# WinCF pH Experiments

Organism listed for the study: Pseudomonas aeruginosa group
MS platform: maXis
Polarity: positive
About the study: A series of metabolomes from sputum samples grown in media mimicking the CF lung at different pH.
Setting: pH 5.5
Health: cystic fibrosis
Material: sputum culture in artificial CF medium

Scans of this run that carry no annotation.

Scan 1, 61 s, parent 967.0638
114.8887 9
205.1001 9
225.1029 13
265.0802 9
266.0812 10
293.0820 11
309.1966 15
370.9589 8
522.9472 9
781.1542 9
807.9871 10
808.6313 10
859.7509 10
922.0099 100
922.1359 10
922.2324 11
923.0074 18
962.3007 12

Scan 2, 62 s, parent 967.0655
159.0325 10
590.8109 12
610.8801 8
635.7974 11
642.0378 8
646.0129 8
648.8049 8
648.9973 10
704.6769 8
732.6575 13
777.8574 9
824.1135 11
922.0064 100
922.3771 11
923.0133 40
926.9468 10
927.1405 9
945.2528 8

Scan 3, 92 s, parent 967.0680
265.1707 9
419.8335 12
573.9352 9
614.7673 7
634.7150 10
640.8897 10
646.7556 11
650.6996 9
674.0993 7
700.3143 7
802.6502 8
810.7123 9
825.8848 10
833.6991 7
844.5244 10
921.8637 20
922.0129 100
923.0095 46

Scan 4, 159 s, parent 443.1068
81.0330 17
129.1012 13
136.0622 41
137.0994 13
137.1366 13
141.1060 15
152.0564 100
161.0570 14
173.0874 13
175.1201 13
216.0836 28
217.1031 14
225.1149 12
229.1683 12
304.8118 14
331.2186 15
394.2229 14
411.7114 14

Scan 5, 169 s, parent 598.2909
81.0329 17
112.0092 17
112.0560 18
127.0853 24
143.1177 26
162.0650 15
171.0742 21
172.0845 16
213.1282 17
412.2133 15
428.2074 47
430.1957 16
460.7315 15
512.1708 15
513.2393 100
513.7335 25
514.2333 17
580.7512 15

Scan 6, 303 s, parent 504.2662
183.0818 15
184.9018 11
265.1743 12
269.1120 15
274.1901 18
284.1402 18
291.1559 13
301.1546 10
319.1890 16
335.2538 13
340.1816 15
352.1750 17
357.1241 11
468.2453 10
486.2469 13
487.2493 12
490.2948 13
504.2641 100

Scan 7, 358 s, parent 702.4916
83.0838 6
104.0763 4
111.1147 4
142.9388 5
164.9243 5
269.2597 5
288.2894 100
289.2946 16
296.8679 4
303.2278 6
310.2586 5
327.9128 4
329.1774 4
339.2876 12
351.2913 6
378.2299 4
415.1788 5
445.2641 4

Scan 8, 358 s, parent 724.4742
104.1109 14
184.0753 24
187.1056 13
228.9333 13
288.2887 14
292.2452 17
303.2275 12
307.1898 14
310.2634 14
316.3185 14
353.2051 17
369.1996 13
383.1283 13
390.1756 15
437.1921 100
438.1936 40
440.1990 12
668.3107 13

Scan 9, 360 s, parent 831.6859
184.0735 100
241.2795 8
253.1901 10
284.8809 10
307.9429 10
328.9215 8
365.1964 10
413.2047 10
437.1932 15
565.2632 8
566.4074 9
577.0206 8
638.4365 8
711.9616 9
719.4545 11
738.8417 9
747.4958 8
754.2500 8

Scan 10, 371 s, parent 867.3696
104.1046 10
176.0655 12
201.1873 14
281.1255 11
283.0185 10
295.0486 10
302.0621 13
394.3685 10
437.1909 52
440.2282 11
449.1904 10
453.1675 100
454.1700 29
485.7799 13
503.8596 10
542.3243 13
623.4623 11
660.9365 10

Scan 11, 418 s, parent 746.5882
104.1036 12
109.0978 12
125.0031 15
132.0974 12
146.9792 12
184.0734 100
186.0793 13
277.2529 11
303.1445 13
331.2762 12
339.2937 18
405.2526 11
544.3421 12
575.5195 13
577.5214 20
605.5474 25
606.5565 15
639.2454 12

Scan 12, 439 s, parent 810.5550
87.0473 13
90.0626 11
133.0843 12
134.0832 16
168.0662 10
177.1112 14
184.0719 100
208.0004 10
211.1292 10
221.1366 14
289.2488 14
291.2345 14
341.2953 10
343.3155 10
385.2788 10
482.4119 13
605.5523 11
810.5596 12

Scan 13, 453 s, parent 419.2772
107.0870 10
118.0875 17
127.0383 11
139.0755 12
140.0660 12
156.0486 11
166.1188 10
184.0718 27
192.1119 10
268.1963 11
273.1772 10
341.8259 12
361.3171 10
399.3561 13
402.3512 12
404.3313 10
417.2839 12
419.2788 100

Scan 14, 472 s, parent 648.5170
125.0010 4
184.0714 12
264.2694 4
304.2601 31
305.2626 7
321.2388 27
322.2430 9
347.2540 6
348.2553 3
349.1793 12
349.2310 9
349.2677 14
350.1779 3
350.2661 100
351.2178 4
351.2701 25
352.2709 5
509.4574 3

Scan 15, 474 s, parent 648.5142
119.0853 12
125.0942 11
165.0724 12
184.0732 59
304.2619 15
321.2386 73
322.2430 13
335.2087 19
347.2554 14
349.1848 12
349.2424 35
350.2650 100
350.3493 12
351.2680 25
377.3336 16
419.1983 13
550.5441 12
607.2986 13

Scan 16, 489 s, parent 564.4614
80.9810 20
129.0695 14
142.9442 15
149.0348 14
166.0854 14
189.0549 14
233.0482 15
252.1507 13
262.2506 29
270.2805 33
301.1420 24
321.1979 42
351.2514 15
357.2403 13
364.1792 13
508.4081 13
524.3983 13
564.4601 100

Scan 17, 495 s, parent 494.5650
95.0808 8
98.9871 9
140.0728 9
148.0850 8
184.0726 8
220.9114 8
224.0126 9
226.2554 10
227.1144 10
250.1250 9
251.1951 8
270.3228 8
322.3506 9
340.3572 8
362.1638 9
491.4525 10
492.2417 8
494.5653 100

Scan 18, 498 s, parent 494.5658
86.0967 22
95.0867 11
98.9831 10
100.0858 11
110.0716 12
119.0875 12
121.0631 11
140.0725 20
149.0906 11
184.0754 14
223.1358 11
256.0226 11
294.3195 11
322.3457 24
366.1696 11
419.3083 11
491.3001 12
494.5679 100

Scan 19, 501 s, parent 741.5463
121.1156 13
146.9863 13
184.0721 100
184.1104 12
265.1707 12
313.2755 29
314.2836 12
558.4838 16
559.4827 15
599.5051 34
601.4991 14
603.5339 20
603.5744 12
604.5283 30
605.5485 19
682.4823 32
683.4881 14
741.5472 24

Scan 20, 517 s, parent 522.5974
98.9813 10
125.0233 11
125.0722 10
131.0851 12
140.0690 11
144.1446 11
155.0199 13
184.1026 11
203.1321 14
251.2395 12
258.2477 10
264.2677 14
272.3303 10
298.3257 16
319.2672 10
383.3530 15
519.3038 17
522.5975 100

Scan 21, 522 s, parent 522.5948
121.0653 9
137.0947 9
138.0879 9
155.0063 10
169.0910 10
189.0931 9
221.1124 10
255.9145 14
282.2366 10
283.2628 10
285.2334 17
286.3103 18
317.2173 10
339.1775 10
382.3235 10
383.3542 10
502.3351 11
522.5964 100

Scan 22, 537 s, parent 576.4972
104.1108 14
134.0995 13
140.0743 26
184.0741 12
197.1954 14
219.1741 48
281.1391 11
292.1232 14
298.3107 67
299.3140 18
307.2214 16
316.3169 13
321.2413 13
327.3373 12
333.2766 15
335.2972 12
533.5970 12
576.4965 100

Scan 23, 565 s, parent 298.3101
82.0706 9
84.0798 9
86.0599 8
88.0761 9
92.9703 9
95.0771 12
103.0931 8
107.0881 10
116.1100 10
171.0691 8
200.2020 8
236.1020 8
253.1303 8
256.2634 10
280.2966 10
282.1200 9
282.1889 9
298.3129 100

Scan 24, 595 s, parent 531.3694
116.0849 10
121.1047 13
133.0839 18
150.0645 11
163.0966 10
242.2872 13
264.2717 11
284.2874 15
305.1306 53
306.1261 14
361.1924 100
362.1961 16
393.4139 13
417.2557 29
418.2570 13
473.3140 28
528.5412 17
529.4781 14

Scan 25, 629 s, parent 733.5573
121.0981 3
126.0052 3
135.1187 4
151.1509 3
184.0727 100
185.0754 10
186.0829 4
337.2756 3
339.2891 20
340.2910 4
392.2940 6
495.4308 3
589.5540 9
590.5645 4
591.5663 4
592.5424 5
731.6307 4
733.5524 5

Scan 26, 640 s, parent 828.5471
47.9463 4
123.0947 4
124.0876 8
148.0858 5
162.1037 5
163.0974 12
165.1121 30
166.0983 75
167.0967 8
168.0751 5
175.0937 4
184.0730 100
185.0763 11
198.1287 4
520.5114 6
521.5078 5
607.3899 4
664.4567 4

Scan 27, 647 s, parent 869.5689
106.9265 5
126.0521 5
150.0668 5
162.9544 4
165.1122 14
167.1039 5
178.2244 4
184.0742 12
204.0820 5
206.1293 8
207.0964 5
207.1245 100
208.1078 21
208.1239 15
209.1050 10
210.1004 6
212.0441 5
663.4429 6

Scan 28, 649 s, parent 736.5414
86.0986 7
141.1294 7
164.9014 8
184.0739 100
185.0725 8
186.0792 6
249.1608 7
308.3311 8
495.2643 9
541.7642 8
551.3223 14
597.4839 8
607.3857 20
608.3932 8
609.3957 6
663.4471 14
664.4581 18
734.5670 8

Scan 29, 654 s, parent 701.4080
92.0029 19
109.0996 13
149.0857 17
164.1187 13
184.0731 100
211.2461 17
235.0675 14
325.2760 37
326.2807 13
337.2731 92
338.2768 43
339.2955 43
365.2603 30
551.3229 13
606.5469 13
607.3813 19
663.4495 14
701.4054 51

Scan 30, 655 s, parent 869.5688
113.1355 4
122.0702 4
150.0659 12
165.1105 11
166.0965 7
167.1065 4
188.0831 4
202.2235 4
204.8667 4
205.1103 9
206.1269 9
206.1889 4
207.1246 100
208.1082 28
208.1432 9
209.1057 8
247.1693 5
523.5170 4

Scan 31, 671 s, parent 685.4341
99.1157 10
106.0507 12
110.1072 10
124.0861 11
127.1683 13
130.0900 13
132.1043 10
137.1296 10
188.1022 12
223.0765 11
238.1435 10
481.4526 11
608.3810 11
653.1769 10
665.4806 15
683.4580 11
683.6347 10
685.4341 100

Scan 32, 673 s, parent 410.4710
87.0622 12
91.0539 12
101.0706 12
109.0998 15
124.9920 12
131.0894 11
132.0996 12
158.1063 15
177.1036 12
184.0715 14
212.2352 11
214.1653 13
214.2497 30
235.2442 13
242.2806 20
250.2319 13
269.1279 13
410.4687 100

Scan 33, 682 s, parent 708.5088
165.0966 14
177.1220 13
184.0730 100
230.1409 12
291.2265 14
295.2704 13
313.2148 15
403.2482 12
405.3426 13
495.2640 15
527.3880 12
536.4469 12
551.3257 21
607.3808 27
608.3927 18
663.4572 17
704.6215 15
705.6035 14

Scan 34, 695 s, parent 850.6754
111.1274 15
170.0981 11
184.0729 18
184.0971 13
223.0616 14
247.1694 10
254.2858 11
287.0122 12
311.2658 14
357.0601 12
390.3409 14
452.1954 17
479.2655 13
557.4173 13
577.4937 15
709.5137 13
726.3676 10
850.6701 100

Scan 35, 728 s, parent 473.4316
95.0874 15
121.1046 14
124.1201 13
128.0889 16
128.1429 14
137.0061 14
138.1369 16
175.1015 21
182.8664 16
389.3750 13
391.3190 16
426.3262 14
427.3468 18
439.2070 14
471.3320 23
471.3822 23
471.4157 23
473.4315 100

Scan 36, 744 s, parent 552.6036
85.0888 10
181.1207 9
254.2838 44
256.2621 9
268.3009 15
270.2826 33
277.1702 9
282.3173 35
311.2980 23
464.5228 20
492.5599 10
493.5541 12
508.5464 17
509.5601 14
510.5505 9
535.5601 20
549.5698 9
550.6276 100

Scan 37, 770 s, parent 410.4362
109.1042 14
124.0894 13
127.0878 15
140.1467 13
149.0205 12
163.1375 16
186.1854 14
211.2117 14
213.1227 15
226.1453 14
227.1867 13
231.7516 12
262.2628 16
264.2657 15
312.1998 16
324.2056 12
362.2792 13
410.4387 100

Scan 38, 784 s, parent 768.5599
83.0858 10
120.9650 11
124.0938 10
146.9839 9
164.0107 14
184.0406 10
184.0725 100
185.0884 9
330.2789 9
341.3036 24
376.3155 11
407.3470 8
442.2416 9
627.5357 67
628.5371 19
631.5761 9
709.5202 24
712.6628 14

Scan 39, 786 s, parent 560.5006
83.0820 2
124.1201 2
185.9680 3
233.1846 3
268.2905 2
290.2878 3
294.3218 2
312.2940 3
342.3661 3
368.1767 3
371.3646 4
377.2834 2
394.2579 3
520.7717 2
529.5771 3
558.4874 2
558.5512 4
560.5005 100

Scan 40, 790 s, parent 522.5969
86.1023 3
104.1088 3
123.0815 3
179.1119 3
179.1811 3
184.0710 3
185.0766 4
226.9617 3
228.1131 3
240.2278 3
264.2675 11
270.3151 4
282.2784 4
420.2125 3
448.5463 3
481.2365 3
520.5803 3
522.5970 100

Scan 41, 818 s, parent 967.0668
95.0866 9
259.8983 11
292.8264 8
348.9478 10
353.2121 9
726.6053 8
781.6476 11
802.7228 12
802.9481 8
834.6113 9
853.1470 9
856.7332 8
887.2434 10
898.7792 9
922.0104 100
922.1299 8
923.0083 27
924.0084 11
